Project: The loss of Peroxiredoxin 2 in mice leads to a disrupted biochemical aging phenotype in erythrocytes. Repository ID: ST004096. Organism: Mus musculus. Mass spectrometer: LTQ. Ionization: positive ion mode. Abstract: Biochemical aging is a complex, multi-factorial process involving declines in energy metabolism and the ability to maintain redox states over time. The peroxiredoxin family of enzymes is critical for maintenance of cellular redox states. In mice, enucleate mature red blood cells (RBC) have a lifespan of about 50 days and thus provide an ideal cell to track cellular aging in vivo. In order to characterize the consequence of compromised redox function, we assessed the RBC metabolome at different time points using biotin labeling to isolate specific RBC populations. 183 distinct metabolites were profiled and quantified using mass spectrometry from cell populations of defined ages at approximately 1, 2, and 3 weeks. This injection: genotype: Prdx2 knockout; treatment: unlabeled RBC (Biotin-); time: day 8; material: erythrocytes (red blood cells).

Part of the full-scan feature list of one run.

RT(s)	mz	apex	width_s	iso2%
164	645.8	1.4e4	3	-
164	523.4	1.3e4	2	-
164	458.1	1.2e4	3	-
165	595.9	7.7e4	2	-
165	259.8	6.7e4	3	-
165	367.9	5.5e4	3	-
165	222.0	4.8e4	2	-
165	231.0	3.7e4	3	-
165	385.9	3.4e4	4	-
165	330.8	3.3e4	3	-
165	377.8	3.2e4	2	-
165	284.4	3.2e4	3	-
165	285.9	2.8e4	2	-
165	353.8	2.5e4	2	-
165	229.1	2.3e4	20	-
165	497.8	2.2e4	2	-
165	370.0	1.7e4	3	-
165	344.0	1.7e4	3	-
165	485.0	1.6e4	4	-
165	345.1	1.6e4	2	-
165	331.9	1.6e4	2	-
165	415.7	1.3e4	4	-
165	307.1	1.3e4	6	-
165	477.3	1.3e4	3	-
165	655.0	1.2e4	3	-
165	508.2	1.2e4	3	-
165	383.8	4.6e4	2	-
165	305.9	3.5e4	3	-
165	367.0	3.5e4	2	-
165	261.8	3.5e4	2	-
165	366.1	1.8e4	4	-
165	462.1	1.8e4	2	-
165	289.0	1.4e4	3	-
165	427.4	1.4e4	4	-
165	315.4	1.3e4	2	-
165	501.0	1.3e4	2	-
165	308.0	2.0e4	3	-
165	347.9	1.7e4	2	-
165	385.4	1.7e4	2	-
166	309.3	2.0e4	4	-
